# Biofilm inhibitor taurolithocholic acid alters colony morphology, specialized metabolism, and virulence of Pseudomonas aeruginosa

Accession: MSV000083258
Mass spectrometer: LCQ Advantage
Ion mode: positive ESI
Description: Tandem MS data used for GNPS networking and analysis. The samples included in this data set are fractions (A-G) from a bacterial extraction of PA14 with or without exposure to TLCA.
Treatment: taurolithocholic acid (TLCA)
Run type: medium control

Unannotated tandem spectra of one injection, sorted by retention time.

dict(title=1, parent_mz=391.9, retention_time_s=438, mz_values=np.array([112.4,148.9,166.7,259.5,260.4,278.6]), intensity_values=np.array([62,925,428,136,490,999]))

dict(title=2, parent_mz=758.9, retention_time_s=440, mz_values=np.array([266.7,280.9,298.4,299.5,358.3,428.7,429.6,502.7,503.6,740.6]), intensity_values=np.array([79,64,999,200,194,535,140,834,249,75]))

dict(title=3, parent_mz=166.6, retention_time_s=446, mz_values=np.array([119.8,120.9,122.6,125.0,130.7,135.1,138.7,148.7,149.7,166.9]), intensity_values=np.array([84,66,39,63,46,36,246,548,52,999]))

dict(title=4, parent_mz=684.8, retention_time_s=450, mz_values=np.array([354.8,357.5,358.4,359.2,428.8,429.8,684.9]), intensity_values=np.array([44,34,110,81,999,281,35]))

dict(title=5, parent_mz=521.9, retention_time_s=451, mz_values=np.array([239.4,297.6,299.4,300.5,351.4,365.7,395.6,408.8,409.7,521.8]), intensity_values=np.array([33,123,33,49,130,54,526,87,999,129]))

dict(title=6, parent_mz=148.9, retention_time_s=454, mz_values=np.array([72.6,85.6,101.8,103.7,104.6,116.6,130.2,131.0,134.4,148.9]), intensity_values=np.array([30,26,18,38,36,24,60,49,43,999]))

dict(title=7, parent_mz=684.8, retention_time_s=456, mz_values=np.array([354.8,358.5,359.6,428.8,429.8,444.8,666.6,685.0]), intensity_values=np.array([100,255,33,999,233,35,45,31]))

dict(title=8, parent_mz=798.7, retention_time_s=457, mz_values=np.array([358.6,524.3,589.3,590.9,593.9,731.6,737.8,738.7,766.4,767.2]), intensity_values=np.array([388,476,541,856,358,425,999,955,575,568]))

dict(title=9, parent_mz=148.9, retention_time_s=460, mz_values=np.array([104.3,107.9,116.6,120.7,121.7,130.5,131.7,148.9]), intensity_values=np.array([17,6,20,16,28,50,18,999]))

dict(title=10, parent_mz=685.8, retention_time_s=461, mz_values=np.array([354.7,355.8,358.1,358.7,359.5,360.4,428.8,429.8,430.8,667.6]), intensity_values=np.array([117,130,70,143,141,62,594,999,181,51]))

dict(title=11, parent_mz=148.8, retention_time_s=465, mz_values=np.array([72.6,106.8,116.6,120.7,130.2,130.8,134.1,148.9]), intensity_values=np.array([19,13,18,23,62,43,34,999]))

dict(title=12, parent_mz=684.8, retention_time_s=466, mz_values=np.array([354.7,358.4,359.5,428.7,429.8]), intensity_values=np.array([84,187,48,999,208]))

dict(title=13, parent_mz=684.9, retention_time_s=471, mz_values=np.array([238.5,298.4,354.8,358.4,359.5,386.5,428.8,429.8,444.7,684.7]), intensity_values=np.array([35,36,125,275,126,39,999,602,77,65]))

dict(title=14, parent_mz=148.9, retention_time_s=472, mz_values=np.array([61.7,71.2,72.8,85.5,115.8,130.7,132.0,132.8,134.6,148.9]), intensity_values=np.array([68,13,24,56,21,112,40,38,21,999]))

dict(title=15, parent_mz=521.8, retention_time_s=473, mz_values=np.array([297.6,299.9,350.7,351.3,365.9,394.7,395.5,408.9,409.6,504.7]), intensity_values=np.array([80,92,51,85,42,106,572,87,999,38]))

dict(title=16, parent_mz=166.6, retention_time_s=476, mz_values=np.array([83.8,92.4,110.9,120.0,120.8,123.7,138.8,148.7,151.5,166.8]), intensity_values=np.array([35,42,65,123,43,81,56,715,33,999]))

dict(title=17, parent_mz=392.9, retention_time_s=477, mz_values=np.array([112.6,113.4,148.9,149.9,166.7,167.6,260.4,261.4,278.7,279.7]), intensity_values=np.array([80,78,999,472,307,154,375,595,619,927]))

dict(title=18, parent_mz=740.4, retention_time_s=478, mz_values=np.array([415.3,499.7,536.7,544.6,629.6,678.8,701.7,703.9,722.3,725.5]), intensity_values=np.array([222,580,143,577,267,732,497,999,368,194]))

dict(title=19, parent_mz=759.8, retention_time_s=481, mz_values=np.array([298.5,299.5,300.6,358.5,428.8,429.7,502.7,503.7,504.7,741.7]), intensity_values=np.array([999,634,195,227,332,320,361,971,126,111]))

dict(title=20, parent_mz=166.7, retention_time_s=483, mz_values=np.array([97.0,106.8,119.8,121.0,138.9,148.7,149.6,166.8]), intensity_values=np.array([19,43,243,203,126,610,123,999]))

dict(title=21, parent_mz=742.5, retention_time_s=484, mz_values=np.array([410.8,567.5,577.1,598.7,615.0,627.2,655.8,711.6,713.7,742.8]), intensity_values=np.array([237,389,333,101,174,140,51,246,81,999]))

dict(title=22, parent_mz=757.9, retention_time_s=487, mz_values=np.array([266.7,282.5,298.4,312.4,354.8,358.4,414.8,428.8,502.1,502.7]), intensity_values=np.array([82,56,999,53,48,228,62,272,38,544]))

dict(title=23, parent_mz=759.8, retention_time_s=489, mz_values=np.array([298.5,299.6,300.5,358.4,428.9,429.8,502.8,503.7,504.7,741.5]), intensity_values=np.array([999,497,218,192,368,426,590,825,258,148]))

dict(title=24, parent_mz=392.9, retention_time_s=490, mz_values=np.array([113.6,148.9,149.8,166.7,167.6,260.3,261.4,278.7,279.7,280.7]), intensity_values=np.array([74,667,343,337,222,237,497,515,999,62]))

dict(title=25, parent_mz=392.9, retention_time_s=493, mz_values=np.array([148.8,149.9,150.7,166.6,167.7,260.4,261.5,278.7,279.7,280.7]), intensity_values=np.array([874,339,46,260,105,341,479,456,999,100]))

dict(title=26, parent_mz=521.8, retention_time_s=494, mz_values=np.array([297.5,299.5,300.5,305.5,351.0,394.9,395.6,409.6,504.7,521.8]), intensity_values=np.array([97,61,52,31,130,114,451,999,58,49]))

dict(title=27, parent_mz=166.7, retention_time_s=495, mz_values=np.array([98.6,106.7,119.8,120.9,138.7,147.9,148.7,149.6,165.0,166.8]), intensity_values=np.array([36,30,111,41,101,30,453,42,42,999]))

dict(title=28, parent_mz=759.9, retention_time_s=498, mz_values=np.array([298.5,299.5,300.4,358.4,428.8,429.8,502.6,503.7,504.7,741.5]), intensity_values=np.array([999,447,191,123,342,339,388,999,191,114]))

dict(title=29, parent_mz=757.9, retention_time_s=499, mz_values=np.array([266.9,282.6,284.6,297.9,298.5,357.7,358.5,414.7,428.7,502.7]), intensity_values=np.array([122,153,47,304,999,53,239,85,509,753]))

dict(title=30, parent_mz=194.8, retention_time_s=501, mz_values=np.array([88.8,132.6,152.8,162.6,175.3,176.7,177.6,179.5,180.5,194.9]), intensity_values=np.array([34,26,47,47,58,283,27,39,27,999]))

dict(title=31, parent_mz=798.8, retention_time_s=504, mz_values=np.array([344.7,505.6,515.8,516.9,589.8,710.1,712.2,731.0,764.7,798.7]), intensity_values=np.array([183,62,72,51,132,54,79,112,85,999]))

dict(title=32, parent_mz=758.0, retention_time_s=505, mz_values=np.array([266.8,282.5,298.4,312.4,344.4,354.6,358.4,414.7,428.7,502.7]), intensity_values=np.array([59,79,999,43,57,62,300,72,332,583]))

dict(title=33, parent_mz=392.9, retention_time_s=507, mz_values=np.array([112.7,148.9,149.9,166.7,167.7,259.5,260.5,261.3,278.7,279.6]), intensity_values=np.array([69,775,349,287,186,146,285,505,418,999]))

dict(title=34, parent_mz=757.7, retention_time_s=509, mz_values=np.array([266.7,282.6,296.7,298.4,340.8,358.4,414.3,414.9,428.6,502.6]), intensity_values=np.array([113,51,55,999,42,261,45,50,191,408]))

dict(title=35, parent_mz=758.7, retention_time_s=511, mz_values=np.array([280.8,282.5,298.5,299.6,354.7,358.4,428.7,502.7,503.6,740.5]), intensity_values=np.array([95,76,999,124,104,239,561,937,90,118]))

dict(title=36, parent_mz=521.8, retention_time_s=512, mz_values=np.array([297.6,299.8,333.6,351.2,381.3,395.0,395.6,408.8,409.6,521.9]), intensity_values=np.array([59,36,38,135,35,75,410,37,999,70]))

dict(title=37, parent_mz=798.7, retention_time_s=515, mz_values=np.array([237.0,529.6,535.0,589.7,649.0,668.1,695.8,738.0,739.0,789.2]), intensity_values=np.array([569,282,560,636,420,470,678,319,999,364]))

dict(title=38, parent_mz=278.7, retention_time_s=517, mz_values=np.array([148.9,166.7,204.6,213.8,218.8,222.6,233.4,246.1,260.8,278.8]), intensity_values=np.array([656,964,872,170,224,247,171,228,392,999]))

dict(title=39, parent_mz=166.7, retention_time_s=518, mz_values=np.array([109.0,119.9,120.9,123.9,134.0,138.8,148.1,148.7,149.6,166.8]), intensity_values=np.array([22,164,176,39,31,69,30,403,49,999]))

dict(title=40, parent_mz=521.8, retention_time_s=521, mz_values=np.array([297.2,298.7,333.6,350.4,351.2,381.4,395.0,395.7,409.6,521.7]), intensity_values=np.array([85,78,65,60,101,54,247,366,999,45]))

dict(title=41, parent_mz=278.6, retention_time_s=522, mz_values=np.array([146.8,148.8,166.7,200.5,203.8,204.6,242.7,260.7,263.5,278.9]), intensity_values=np.array([156,545,540,157,443,999,199,299,266,834]))

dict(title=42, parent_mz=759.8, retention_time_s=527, mz_values=np.array([266.7,298.5,299.5,358.3,359.3,428.7,429.7,502.7,503.7,504.8]), intensity_values=np.array([75,999,369,137,69,184,236,320,795,114]))

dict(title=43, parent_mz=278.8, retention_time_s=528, mz_values=np.array([148.9,166.7,182.5,204.5,214.1,219.2,242.6,260.8,263.7,278.9]), intensity_values=np.array([383,386,58,999,64,45,75,264,102,418]))

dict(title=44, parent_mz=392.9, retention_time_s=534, mz_values=np.array([148.9,149.9,166.7,167.7,259.2,260.5,261.4,278.7,279.7,280.7]), intensity_values=np.array([681,410,323,155,85,243,592,622,999,94]))

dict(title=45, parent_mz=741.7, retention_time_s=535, mz_values=np.array([359.2,453.8,497.1,580.9,592.8,611.0,624.9,680.5,697.1,722.9]), intensity_values=np.array([256,245,430,271,289,179,259,999,362,404]))

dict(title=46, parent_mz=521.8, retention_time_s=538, mz_values=np.array([297.0,298.1,299.8,349.3,351.4,391.0,394.9,395.6,409.7,521.8]), intensity_values=np.array([42,54,51,35,117,42,114,500,999,127]))

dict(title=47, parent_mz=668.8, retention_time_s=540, mz_values=np.array([211.6,271.9,277.1,441.3,521.9,555.8,594.5,596.7,604.2,632.8]), intensity_values=np.array([586,540,644,667,575,999,585,697,710,991]))

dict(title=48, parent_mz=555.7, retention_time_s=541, mz_values=np.array([272.7,340.4,356.8,370.6,371.7,406.9,488.6,519.5,537.1,555.9]), intensity_values=np.array([352,295,394,999,684,629,294,660,743,519]))

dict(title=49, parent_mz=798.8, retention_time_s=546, mz_values=np.array([237.6,276.5,415.1,556.0,589.8,590.7,735.1,737.8,738.6,799.1]), intensity_values=np.array([373,385,462,364,694,797,994,999,623,917]))

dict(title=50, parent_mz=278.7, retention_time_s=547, mz_values=np.array([131.1,148.7,166.6,202.2,204.6,219.7,246.9,260.7,262.2,278.8]), intensity_values=np.array([169,373,989,205,999,199,176,191,142,934]))

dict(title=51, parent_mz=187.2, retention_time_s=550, mz_values=np.array([101.6,126.6,145.8,154.6,155.6,159.8,168.7,169.7,170.7,172.5]), intensity_values=np.array([104,85,111,187,68,66,999,374,609,210]))

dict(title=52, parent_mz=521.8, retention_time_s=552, mz_values=np.array([297.5,333.5,351.0,381.5,395.4,408.8,409.7,432.0,504.5,521.8]), intensity_values=np.array([43,187,137,41,538,87,999,48,88,85]))

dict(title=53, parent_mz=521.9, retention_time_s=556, mz_values=np.array([297.5,350.5,351.4,390.5,395.5,408.8,409.6,521.9]), intensity_values=np.array([40,40,45,39,445,47,999,168]))

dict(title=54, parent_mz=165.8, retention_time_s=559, mz_values=np.array([119.8,148.7,165.8]), intensity_values=np.array([993,249,999]))

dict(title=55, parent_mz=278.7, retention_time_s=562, mz_values=np.array([148.9,166.5,204.4,236.8,242.6,245.7,259.8,260.7,261.7,278.8]), intensity_values=np.array([240,348,999,75,80,109,209,149,212,598]))

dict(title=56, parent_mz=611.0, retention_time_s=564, mz_values=np.array([238.4,284.5,298.5,299.6,354.8,355.8,370.9,371.9,373.1,610.8]), intensity_values=np.array([65,58,135,66,999,941,72,211,97,576]))

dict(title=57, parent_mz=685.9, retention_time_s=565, mz_values=np.array([354.8,355.9,356.8,358.4,359.5,360.5,428.9,429.8,430.8,667.5]), intensity_values=np.array([97,94,68,219,157,129,772,999,654,59]))

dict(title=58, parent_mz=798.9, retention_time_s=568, mz_values=np.array([535.1,586.0,589.7,590.8,658.4,686.8,720.7,721.9,738.7,781.0]), intensity_values=np.array([740,500,452,442,514,411,999,475,766,303]))

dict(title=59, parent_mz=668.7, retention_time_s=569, mz_values=np.array([253.8,439.8,504.0,525.2,530.8,555.8,631.2,651.1,668.9]), intensity_values=np.array([236,890,999,663,705,683,485,822,470]))

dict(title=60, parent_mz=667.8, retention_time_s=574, mz_values=np.array([326.4,479.2,490.7,509.4,593.1,607.1,635.3,640.3,653.1,658.8]), intensity_values=np.array([488,577,868,708,216,371,175,456,378,999]))

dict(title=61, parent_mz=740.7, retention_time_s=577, mz_values=np.array([280.5,444.5,475.5,581.8,598.3,604.5,682.1,719.1,725.7,740.7]), intensity_values=np.array([102,281,241,267,167,176,108,999,83,709]))

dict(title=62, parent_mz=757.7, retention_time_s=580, mz_values=np.array([280.8,282.1,297.9,298.5,354.7,358.5,414.8,428.7,502.7,740.6]), intensity_values=np.array([110,70,368,999,78,334,91,460,699,48]))

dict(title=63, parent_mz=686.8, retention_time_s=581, mz_values=np.array([354.9,355.8,358.6,359.5,360.5,428.8,429.8,430.7,431.8,668.7]), intensity_values=np.array([61,71,75,80,70,547,363,999,73,37]))

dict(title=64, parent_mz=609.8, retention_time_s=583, mz_values=np.array([238.4,284.7,298.6,354.7,370.8,372.4,414.9,576.6,592.7,609.7]), intensity_values=np.array([39,123,110,999,90,36,35,70,39,97]))

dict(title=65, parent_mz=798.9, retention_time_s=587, mz_values=np.array([516.5,522.6,589.8,590.9,683.0,711.0,711.6,722.8,738.9,746.2]), intensity_values=np.array([507,595,657,499,537,955,689,720,999,452]))

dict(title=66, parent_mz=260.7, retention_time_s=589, mz_values=np.array([135.8,182.2,182.8,196.4,224.7,227.8,232.7,242.6,245.6,260.8]), intensity_values=np.array([50,29,36,30,68,29,66,288,28,999]))

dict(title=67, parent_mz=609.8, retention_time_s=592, mz_values=np.array([238.6,284.7,298.5,354.8,370.7,372.3,414.8,576.6,592.3,609.8]), intensity_values=np.array([72,145,124,999,104,99,63,60,38,71]))

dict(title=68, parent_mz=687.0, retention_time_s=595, mz_values=np.array([356.8,358.1,359.4,360.4,361.4,428.8,429.8,430.8,431.8,686.8]), intensity_values=np.array([130,117,234,146,150,533,489,999,580,113]))

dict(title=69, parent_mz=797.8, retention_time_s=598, mz_values=np.array([440.7,515.8,630.1,669.7,670.5,673.1,744.8,755.2,784.0,798.1]), intensity_values=np.array([293,358,540,389,286,496,666,360,397,999]))

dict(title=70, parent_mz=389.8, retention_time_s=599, mz_values=np.array([149.6,174.4,275.2,276.5,278.6,280.0,331.4,370.3,374.4,375.5]), intensity_values=np.array([950,328,320,866,999,485,551,538,417,324]))

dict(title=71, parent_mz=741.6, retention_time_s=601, mz_values=np.array([610.6,630.0,645.9,662.4,726.9,730.8]), intensity_values=np.array([403,148,105,999,179,62]))

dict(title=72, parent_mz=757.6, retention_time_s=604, mz_values=np.array([266.8,282.4,298.4,342.4,344.6,354.7,358.4,414.8,428.7,502.6]), intensity_values=np.array([97,99,999,40,48,46,293,64,318,413]))

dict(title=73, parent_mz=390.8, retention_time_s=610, mz_values=np.array([112.5,148.9,166.6,260.3,277.8,278.6]), intensity_values=np.array([48,999,517,274,61,828]))

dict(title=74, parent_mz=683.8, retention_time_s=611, mz_values=np.array([238.9,354.8,357.3,358.4,428.8,488.9]), intensity_values=np.array([40,127,43,342,999,33]))

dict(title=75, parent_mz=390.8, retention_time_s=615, mz_values=np.array([112.4,148.9,166.6,260.3,278.6]), intensity_values=np.array([34,999,452,273,726]))

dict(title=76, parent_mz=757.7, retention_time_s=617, mz_values=np.array([266.7,280.8,282.5,296.9,298.4,357.6,358.4,414.7,428.7,502.6]), intensity_values=np.array([195,57,94,51,999,41,332,75,209,590]))

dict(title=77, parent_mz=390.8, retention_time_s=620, mz_values=np.array([112.3,148.9,166.6,260.4,278.6]), intensity_values=np.array([33,999,492,195,756]))

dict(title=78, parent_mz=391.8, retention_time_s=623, mz_values=np.array([112.4,148.9,166.7,259.8,260.5,278.6]), intensity_values=np.array([67,651,368,144,447,999]))

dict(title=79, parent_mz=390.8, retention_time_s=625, mz_values=np.array([112.5,148.8,166.7,260.3,278.6]), intensity_values=np.array([43,999,506,261,875]))

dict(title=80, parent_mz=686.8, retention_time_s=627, mz_values=np.array([354.7,356.8,358.4,359.4,360.3,428.8,429.8,430.8,431.7,668.6]), intensity_values=np.array([59,54,135,60,98,365,227,999,119,83]))

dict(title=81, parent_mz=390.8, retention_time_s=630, mz_values=np.array([148.9,166.6,259.1,260.3,278.6]), intensity_values=np.array([999,554,37,211,859]))

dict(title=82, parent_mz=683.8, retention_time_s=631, mz_values=np.array([238.4,284.7,298.6,342.2,354.8,357.8,358.4,374.5,428.7,460.5]), intensity_values=np.array([55,93,92,41,153,90,379,43,999,45]))

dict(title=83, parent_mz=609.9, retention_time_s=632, mz_values=np.array([238.4,284.6,298.2,354.8,370.6,386.2,576.7,592.5,609.8]), intensity_values=np.array([46,142,108,999,31,32,78,31,106]))

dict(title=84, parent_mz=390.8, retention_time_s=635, mz_values=np.array([112.4,148.9,166.7,260.3,277.7,278.6]), intensity_values=np.array([33,999,607,209,35,918]))

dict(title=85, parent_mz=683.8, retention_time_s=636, mz_values=np.array([284.6,354.8,357.7,358.4,428.7,623.7,666.4,683.7]), intensity_values=np.array([85,120,49,442,999,44,73,52]))

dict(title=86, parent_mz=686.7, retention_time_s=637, mz_values=np.array([354.8,356.8,358.5,359.6,360.5,428.8,429.8,430.8,668.4,685.2]), intensity_values=np.array([74,73,86,95,107,609,398,999,48,42]))

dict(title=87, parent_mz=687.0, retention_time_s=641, mz_values=np.array([356.8,358.0,359.2,360.5,428.8,429.9,430.8,431.8,685.2,686.8]), intensity_values=np.array([92,114,168,113,382,406,999,500,184,108]))

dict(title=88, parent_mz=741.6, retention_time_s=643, mz_values=np.array([627.3,713.0,741.9]), intensity_values=np.array([329,999,209]))

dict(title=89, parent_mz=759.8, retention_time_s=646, mz_values=np.array([298.4,299.5,300.5,358.4,428.7,429.8,502.7,503.7,504.7,741.4]), intensity_values=np.array([999,431,152,224,202,254,293,662,119,134]))

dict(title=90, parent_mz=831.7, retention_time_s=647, mz_values=np.array([264.8,268.4,282.4,284.6,298.5,354.7,358.5,428.7,502.7,706.0]), intensity_values=np.array([329,495,175,850,743,999,476,521,838,259]))

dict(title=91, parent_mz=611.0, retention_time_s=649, mz_values=np.array([238.5,284.5,285.7,298.6,354.8,355.7,372.6,593.0,593.9,610.8]), intensity_values=np.array([97,98,101,71,797,999,90,76,119,611]))

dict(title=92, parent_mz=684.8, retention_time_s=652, mz_values=np.array([354.8,358.4,359.5,370.7,428.7,429.7,666.6]), intensity_values=np.array([124,156,81,34,999,271,33]))

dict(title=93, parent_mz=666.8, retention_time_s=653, mz_values=np.array([482.7,510.0,511.0,537.0,606.8,666.9]), intensity_values=np.array([545,581,999,769,765,944]))

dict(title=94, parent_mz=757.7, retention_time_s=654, mz_values=np.array([238.3,266.6,280.9,282.6,298.4,354.7,358.5,414.6,428.7,502.6]), intensity_values=np.array([64,138,89,69,999,120,381,68,448,796]))

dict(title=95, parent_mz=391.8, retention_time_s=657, mz_values=np.array([112.3,148.9,166.6,260.3,277.8,278.7]), intensity_values=np.array([60,686,338,532,41,999]))

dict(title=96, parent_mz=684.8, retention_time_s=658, mz_values=np.array([354.7,358.5,359.4,428.7,429.7]), intensity_values=np.array([93,155,112,999,210]))

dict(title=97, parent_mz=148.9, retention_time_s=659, mz_values=np.array([72.7,104.8,120.6,121.5,128.9,130.6,131.6,134.6,143.8,148.9]), intensity_values=np.array([33,31,35,12,12,103,35,14,14,999]))

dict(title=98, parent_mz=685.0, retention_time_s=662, mz_values=np.array([284.7,354.7,355.8,358.4,359.5,428.8,429.8,444.8,666.3,684.8]), intensity_values=np.array([45,120,52,278,110,999,523,54,40,48]))

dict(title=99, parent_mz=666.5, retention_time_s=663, mz_values=np.array([426.0,478.5,507.7,521.9,589.3]), intensity_values=np.array([999,667,286,149,127]))

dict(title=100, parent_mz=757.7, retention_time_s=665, mz_values=np.array([238.4,266.7,281.1,282.5,298.5,312.5,358.4,414.7,428.7,502.7]), intensity_values=np.array([37,87,37,105,999,47,191,104,273,405]))

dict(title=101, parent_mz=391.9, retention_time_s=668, mz_values=np.array([112.5,148.9,166.6,260.3,278.6]), intensity_values=np.array([42,683,252,514,999]))

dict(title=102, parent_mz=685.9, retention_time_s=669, mz_values=np.array([298.5,354.8,355.8,358.5,359.6,360.5,428.8,429.8,430.7,685.8]), intensity_values=np.array([38,107,86,199,109,82,642,999,594,99]))

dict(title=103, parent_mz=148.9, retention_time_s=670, mz_values=np.array([55.2,102.1,105.9,116.7,122.1,129.8,130.6,131.6,148.8]), intensity_values=np.array([17,14,29,62,9,14,62,51,999]))

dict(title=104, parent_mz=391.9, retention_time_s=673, mz_values=np.array([112.5,148.9,166.7,260.4,278.6]), intensity_values=np.array([44,696,291,486,999]))

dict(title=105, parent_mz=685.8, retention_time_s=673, mz_values=np.array([354.8,355.9,358.4,359.5,360.5,428.8,429.8,430.8,445.6,667.6]), intensity_values=np.array([111,101,207,182,84,821,999,526,60,88]))

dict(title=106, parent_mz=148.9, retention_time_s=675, mz_values=np.array([72.6,86.6,93.4,102.7,116.6,130.7,131.7,133.7,137.0,148.8]), intensity_values=np.array([15,22,39,13,53,98,20,15,15,999]))

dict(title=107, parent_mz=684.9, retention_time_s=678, mz_values=np.array([284.6,354.8,355.8,358.4,359.4,428.7,429.8,444.6,683.1]), intensity_values=np.array([40,139,51,183,118,999,368,41,44]))

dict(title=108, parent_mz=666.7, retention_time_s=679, mz_values=np.array([406.7,496.3,600.7,606.0,620.7,640.3]), intensity_values=np.array([639,557,878,999,431,942]))

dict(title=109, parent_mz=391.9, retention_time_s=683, mz_values=np.array([112.4,148.9,166.7,259.5,260.4,278.6]), intensity_values=np.array([60,692,254,32,522,999]))

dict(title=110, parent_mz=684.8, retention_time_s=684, mz_values=np.array([284.5,354.8,358.4,428.8,429.8,666.7]), intensity_values=np.array([35,108,162,999,234,32]))

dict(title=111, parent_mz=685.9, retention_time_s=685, mz_values=np.array([354.8,355.9,356.9,358.5,359.5,360.6,428.8,429.8,430.8,667.5]), intensity_values=np.array([123,74,54,227,150,149,803,999,871,63]))

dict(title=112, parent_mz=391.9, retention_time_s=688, mz_values=np.array([112.5,148.9,166.6,259.6,260.4,278.6]), intensity_values=np.array([59,808,321,133,434,999]))

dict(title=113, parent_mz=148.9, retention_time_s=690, mz_values=np.array([105.0,106.4,116.3,120.0,120.9,130.6,131.6,132.8,134.3,148.8]), intensity_values=np.array([14,18,32,19,28,53,20,19,14,999]))

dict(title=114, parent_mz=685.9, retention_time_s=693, mz_values=np.array([354.8,355.8,356.9,358.5,359.6,360.5,428.8,429.8,430.8,685.8]), intensity_values=np.array([104,75,45,170,171,110,658,999,577,53]))

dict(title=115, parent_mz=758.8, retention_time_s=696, mz_values=np.array([266.9,280.8,297.9,298.5,299.5,357.8,358.6,428.7,502.7,503.7]), intensity_values=np.array([92,99,175,983,232,93,232,520,999,265]))

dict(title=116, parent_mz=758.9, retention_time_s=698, mz_values=np.array([297.4,298.5,299.5,354.7,358.5,428.7,429.8,502.7,503.8,740.6]), intensity_values=np.array([80,999,210,141,211,231,162,762,278,93]))

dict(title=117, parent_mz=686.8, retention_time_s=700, mz_values=np.array([354.8,355.6,356.8,358.5,359.4,428.8,429.8,430.8,431.8,668.5]), intensity_values=np.array([77,66,121,92,141,430,401,999,168,66]))

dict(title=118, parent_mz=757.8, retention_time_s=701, mz_values=np.array([266.7,280.9,282.5,298.4,312.4,354.7,358.3,414.8,428.6,502.6]), intensity_values=np.array([68,137,60,999,73,115,267,80,252,562]))
